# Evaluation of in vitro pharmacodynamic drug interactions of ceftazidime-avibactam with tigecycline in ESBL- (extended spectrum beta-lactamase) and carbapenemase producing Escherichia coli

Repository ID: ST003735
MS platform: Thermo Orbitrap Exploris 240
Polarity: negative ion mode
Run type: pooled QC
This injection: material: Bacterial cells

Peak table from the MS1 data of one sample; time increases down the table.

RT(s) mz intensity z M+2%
340 172.8304 9.5e5 - -
340 199.8513 3.3e5 - -
340 172.8321 2.3e5 - -
340 272.9685 2.0e5 - -
340 174.8273 1.7e5 - -
340 136.8634 1.6e5 - -
340 295.0938 1.4e5 - -
340 176.8263 1.4e5 - -
340 198.8533 1.2e5 - -
340 235.9537 7.7e4 - -
341 61.0182 2.1e6 - -
341 235.0817 3.0e5 - -
341 297.1984 1.9e5 - -
341 357.2074 1.1e5 1 17
341 219.1077 7.2e5 1 -
341 343.1660 1.5e5 1 -
341 274.9663 9.3e4 - -
341 139.1089 8.1e4 - -
342 136.1013 7.9e5 - -
342 270.9716 1.7e5 - -
344 61.0184 2.0e6 - -
345 73.0296 5.0e5 - -
345 136.1014 4.3e5 - -
346 61.0182 2.1e6 - -
346 136.8634 1.7e5 - -
347 156.9911 5.3e5 - -
349 179.0383 9.3e4 - -
349 269.0548 2.9e5 1 31
350 296.0737 7.9e5 1 2
350 141.0171 1.8e6 - -
351 61.0182 2.0e6 - -
351 182.9217 1.1e5 - -
352 180.9238 2.6e5 - -
352 154.0578 6.5e5 - -
352 233.0781 3.4e5 1 -
353 201.0257 1.8e6 - -
353 176.0930 1.4e6 - -
353 143.0464 9.7e4 1 -
355 240.9698 4.2e5 - -
355 75.0088 1.2e5 - -
355 217.0032 1.1e6 - -
355 73.0296 5.1e5 - -
356 176.0930 1.9e6 - -
356 179.0384 9.6e4 - -
357 141.0171 1.7e6 - -
357 83.0252 3.9e5 - -
357 106.0412 2.3e5 - -
357 136.8634 1.8e5 - -
358 89.0245 7.3e5 - -
359 136.8634 1.8e5 - -
359 102.0562 1.8e5 - -
359 176.0931 2.0e6 1 -
359 236.1056 9.8e4 - -
360 132.8680 7.7e5 - -
360 156.9911 5.8e5 - -
360 147.0665 1.0e5 - -
361 235.9739 3.4e5 - -
361 187.1091 2.8e5 1 -
361 217.1196 2.2e5 1 -
361 106.0412 1.7e5 - -
361 213.1247 1.4e5 1 -
361 360.1194 9.2e4 - -
361 218.0066 7.7e4 - -
362 201.0257 1.9e6 1 13
362 234.9760 2.5e5 - -
362 202.0265 2.1e5 - -
362 244.9655 1.6e5 - -
362 236.9715 9.7e4 - -
362 283.0287 8.2e4 - -
362 155.8744 7.7e4 - -
364 168.8364 2.0e5 - -
366 78.9189 2.3e5 - -
366 176.8261 1.3e5 - -
366 141.0171 1.9e6 - -
367 80.9169 4.4e5 - -
368 241.8024 9.1e5 1 73
368 239.8049 5.8e5 - -
368 245.7982 2.6e5 - -
368 167.8518 1.1e5 - -
369 61.0182 2.2e6 - -
369 212.7860 1.8e6 - -
369 260.7307 1.7e6 1 53
369 258.7331 1.5e6 1 -
369 218.7783 9.8e5 1 35
369 222.7650 7.4e5 - -
369 256.7355 5.8e5 - -
369 78.9190 4.6e5 - -
369 264.7264 3.2e5 - -
369 220.7671 3.0e5 - -
369 304.6806 2.8e5 - -
369 242.9667 2.4e5 - -
369 306.6783 2.4e5 1 46
369 302.6828 2.1e5 - -
369 285.7521 1.9e5 - -
369 287.7498 1.8e5 - -
369 226.7611 1.3e5 - -
369 283.7544 1.1e5 - -
369 289.7477 1.0e5 - -
369 377.8218 1.0e5 - -
369 187.0101 9.8e4 1 -
369 165.8946 9.3e4 - -
369 224.7630 5.4e5 - -
369 169.8498 1.7e5 - -
369 163.8967 1.2e5 - -
369 379.8194 9.7e4 - -
370 176.8176 6.2e5 - -
370 331.8744 2.4e5 - -
370 179.0383 9.7e4 - -
371 178.8156 9.1e5 - -
371 333.8718 3.8e5 1 67
371 180.8131 2.8e5 - -
371 337.8675 1.1e5 - -
371 182.8107 8.5e4 - -
372 282.0846 1.1e6 1 -
372 148.0440 6.5e5 - -
372 174.8291 6.1e5 - -
372 162.9402 9.7e4 - -
372 61.0182 2.1e6 - -
373 132.8680 5.5e5 - -
373 156.0536 3.6e5 - -
373 345.0806 1.1e5 - -
374 172.8323 3.5e5 - -
374 235.9538 1.0e5 - -
374 346.0274 8.7e4 - -
375 289.9217 1.3e6 1 45
375 287.9247 1.1e6 - -
375 153.0545 4.4e5 - -
375 176.8263 3.2e5 - -
375 331.1048 2.7e5 - -
375 293.9175 2.3e5 - -
375 296.0694 1.9e5 1 15
375 153.0608 1.7e5 1 48
375 312.0471 1.3e5 - -
375 148.0440 9.8e5 1 4
375 236.0609 5.4e5 - -
375 156.0536 5.1e5 - -
375 239.0354 4.2e5 - -
375 252.0348 2.3e5 - -
375 347.0789 2.1e5 - -
375 212.0165 1.4e5 - -
375 283.9079 1.3e5 - -
375 105.0510 1.1e5 - -
375 281.9109 9.9e4 - -
375 391.1138 8.3e4 1 -
375 227.9904 7.7e4 - -
376 255.0094 9.6e4 - -
376 198.8534 9.1e4 - -
377 174.8291 9.9e5 - -
377 356.1722 1.5e5 1 -
377 154.0618 9.3e4 1 47
377 314.9438 8.6e4 - -
377 154.0539 7.6e4 - -
377 281.0993 1.7e6 1 2
377 132.8681 7.2e5 - -
377 136.8634 2.1e5 - -
377 254.0804 1.4e5 1 36
378 353.9680 2.4e5 1 58
378 351.9710 1.9e5 - -
378 437.2148 8.0e4 - -
379 89.0245 1.5e6 1 -
379 88.0405 8.7e4 - -
379 61.0182 2.2e6 - -
379 73.0296 4.7e5 - -
380 156.9911 5.6e5 - -
381 141.0172 2.0e6 - -
382 89.0245 1.4e6 - -
382 61.0182 2.1e6 - -
383 146.9662 2.0e6 - -
384 171.8345 3.4e5 - -
384 132.8681 5.5e5 - -
385 61.0183 2.0e6 - -
385 73.0296 4.6e5 - -
385 201.8485 3.7e5 - -
385 195.8555 2.0e6 - -
385 173.8315 3.9e5 1 30
386 61.0182 2.1e6 - -
387 176.8264 5.3e5 - -
389 174.8292 1.4e6 - -
389 141.0172 2.1e6 - -
389 156.9911 6.0e5 - -
389 136.8635 1.5e5 - -
390 187.8612 7.9e4 - -
391 171.8345 3.9e5 - -
391 136.8634 1.6e5 - -
391 328.0457 1.0e5 - -
391 223.7986 8.0e4 - -
393 173.8315 3.2e5 - -
393 160.0618 1.0e5 - -
394 156.9911 5.4e5 - -
395 141.0172 2.0e6 - -
396 61.0182 2.1e6 - -
397 61.0183 2.0e6 - -
397 141.0171 1.9e6 - -
399 146.9662 1.7e6 - -
400 83.0252 2.9e5 - -
400 106.0412 2.4e5 - -
401 61.0182 2.0e6 - -
401 121.0886 9.9e5 - -
402 170.8363 8.9e4 - -
403 179.0384 1.1e5 - -
404 61.0182 2.0e6 - -
404 291.1678 1.7e5 1 -
405 288.1932 3.8e5 1 -
406 116.0719 1.1e6 - -
406 264.1487 2.3e5 1 42
410 61.0182 2.1e6 - -
410 83.0252 3.2e5 - -
410 106.0412 2.4e5 - -
410 173.8315 1.5e5 - -
410 136.8634 1.4e5 - -
410 146.9662 1.7e6 - -
410 213.1247 3.7e5 1 -
412 203.0918 2.9e5 - -
412 135.8950 9.3e4 - -
412 61.0182 2.0e6 - -
412 134.8949 7.2e5 - -
413 146.9661 1.6e6 - -
413 73.0296 7.6e5 - -
413 155.0020 3.3e5 - -
414 219.0657 1.2e5 - -
414 121.0915 1.1e5 - -
414 120.0853 4.4e5 - -
414 356.1722 1.5e5 - -
415 136.8919 2.5e5 - -
415 143.0352 1.1e5 - -
415 179.0473 9.4e4 - -
415 198.0750 8.5e4 - -
417 134.8948 8.6e5 - -
417 194.9061 2.1e5 - -
417 116.9287 1.1e5 - -
417 106.0412 3.3e5 - -
417 136.8634 1.4e5 - -
418 61.0182 2.0e6 - -
418 171.8345 1.3e5 - -
419 141.0171 1.5e6 - -
419 127.0015 2.0e5 - -
420 103.0402 1.3e5 - -
420 171.0665 1.7e6 1 -
420 209.9493 3.4e5 1 14
420 163.8406 2.3e5 - -
420 167.8369 1.4e5 - -
420 169.8338 1.2e5 - -
420 127.0766 9.6e4 - -
421 208.9348 3.7e5 - -
421 165.8376 2.1e5 - -
421 286.9121 1.6e5 - -
421 210.9318 1.3e5 - -
421 235.9538 1.2e5 - -
421 232.9249 1.1e5 - -
421 187.1090 8.4e4 - -
421 313.9313 8.3e4 - -
421 192.8565 7.8e4 - -
422 190.8595 1.2e5 - -
422 92.9281 7.8e4 - -
422 119.0730 5.4e5 - -
422 158.9394 1.0e5 - -
424 173.8314 3.1e5 - -
425 201.0257 1.8e6 - -
426 83.0252 2.9e5 1 -
427 114.0563 1.4e6 - -
427 146.9661 8.4e5 - -
428 61.0182 2.1e6 - -
429 136.8634 1.4e5 - -
429 217.0500 8.9e4 - -
429 201.0257 2.2e6 1 -
429 267.1464 1.1e5 1 -
430 254.9368 5.4e5 1 41
430 218.0066 9.7e4 - -
430 253.9159 9.2e4 - -
430 146.9662 9.9e5 - -
430 132.8680 7.1e5 - -
430 252.9398 4.4e5 - -
430 249.9201 3.7e5 1 36
430 247.9231 3.3e5 1 -
430 196.0593 1.3e5 - -
430 258.9327 1.3e5 - -
430 232.9756 8.0e4 - -
432 173.8314 4.2e5 - -
432 125.9005 8.4e4 - -
432 171.8344 5.1e5 - -
432 261.0846 1.3e5 - -
433 217.0032 1.5e6 - -
433 197.8524 9.2e5 1 28
433 137.1047 5.1e5 - -
433 235.9739 4.1e5 - -
433 118.0696 1.4e5 - -
433 142.0205 1.2e5 - -
433 283.0287 9.3e4 - -
433 194.8778 9.0e4 - -
433 277.1195 8.0e4 - -
433 156.9911 9.1e5 1 -
433 195.8554 8.2e5 - -
433 202.0265 2.5e5 1 -
433 234.9760 2.5e5 - -
433 242.9667 1.7e5 1 76
433 201.8484 1.7e5 - -
433 179.0383 1.2e5 - -
435 240.9698 3.4e5 - -
435 203.0233 3.4e5 - -
435 242.9271 1.8e5 - -
435 231.9787 8.4e4 - -
435 247.9440 3.0e5 - -
435 175.8285 2.9e5 - -
435 365.8961 2.3e5 - -
435 261.8926 2.1e5 - -
435 367.8932 2.1e5 - -
435 299.8665 1.2e5 - -
435 236.9714 1.0e5 - -
435 199.0727 8.8e4 - -
436 165.8376 5.9e5 - -
436 201.8023 5.1e5 - -
436 193.8158 3.1e5 - -
437 61.0182 2.2e6 - -
437 132.8681 1.1e6 - -
437 153.8689 1.0e6 - -
437 155.8659 6.7e5 - -
437 134.8651 5.8e5 - -
437 174.8397 4.9e5 - -
437 187.8612 3.0e5 - -
437 136.8634 2.8e5 - -
437 189.8583 2.2e5 - -
437 154.8690 1.5e5 - -
437 244.9243 1.2e5 - -
437 176.8368 1.1e5 - -
437 173.8429 8.5e4 - -
437 156.8660 8.1e4 - -
437 134.8949 1.5e6 - -
437 136.8919 4.9e5 - -
437 175.8285 4.7e5 - -
437 134.8663 3.1e5 - -
437 190.8596 1.7e5 - -
437 157.8629 9.7e4 - -
438 229.0832 6.1e5 1 -
438 263.8896 1.5e5 - -
438 192.8566 1.2e5 - -
438 185.0570 1.1e5 - -
438 221.1549 8.8e4 - -
438 186.8644 8.4e4 - -
438 172.8002 7.8e4 - -
438 176.8263 2.1e6 - -
438 257.8194 1.8e6 - -
438 255.8224 1.7e6 - -
438 174.8273 1.7e6 - -
438 164.8364 1.4e6 - -
438 293.1761 1.2e6 1 -
438 329.1530 4.1e5 1 32
438 189.8617 3.7e5 - -
438 215.0331 3.2e5 - -
438 265.0379 2.9e5 - -
438 169.8317 2.8e5 - -
438 119.9472 2.4e5 - -
438 178.8233 2.3e5 - -
438 169.8341 2.0e5 - -
438 191.8589 1.7e5 - -
438 204.0880 1.6e5 - -
438 297.8693 1.4e5 - -
438 387.0519 1.3e5 - -
438 221.8427 1.2e5 - -
438 328.1690 1.1e5 - -
438 258.8192 1.1e5 - -
438 253.8270 9.3e4 - -
438 246.9462 7.8e4 - -
438 85.9997 7.8e4 - -
439 167.8347 2.0e6 - -
439 166.8352 1.6e6 1 50
439 209.9493 1.3e6 1 14
439 166.8369 9.5e5 - -
439 161.8425 8.5e5 - -
439 159.8454 7.9e5 - -
439 92.9281 7.6e5 - -
439 259.8164 5.2e5 - -
439 194.9061 3.5e5 - -
439 219.8455 2.4e5 - -
439 179.9558 1.8e5 - -
439 207.9790 1.6e5 - -
439 206.9747 9.1e4 - -
439 240.0147 8.4e4 - -
440 173.8315 1.4e6 - -
440 159.9057 9.1e5 1 9
440 132.8681 8.6e5 - -
440 300.9682 4.0e5 - -
440 212.9958 2.3e5 1 96
440 135.8950 1.7e5 - -
440 186.9249 1.7e5 - -
440 180.8598 8.3e4 - -
440 152.9369 2.9e5 - -
440 174.9644 1.1e5 - -
441 132.8865 1.1e6 - -
441 440.9928 1.2e5 - -
441 203.1039 8.1e4 - -
442 168.9144 1.5e5 - -
443 170.8353 1.7e5 - -
443 133.8872 1.3e5 - -
443 132.8681 6.3e5 - -
443 257.1145 2.7e5 1 -
445 134.8838 1.6e5 - -
445 131.8902 3.6e5 - -
446 173.8314 3.8e5 - -
446 144.8699 1.7e5 - -
447 92.9281 1.4e6 - -
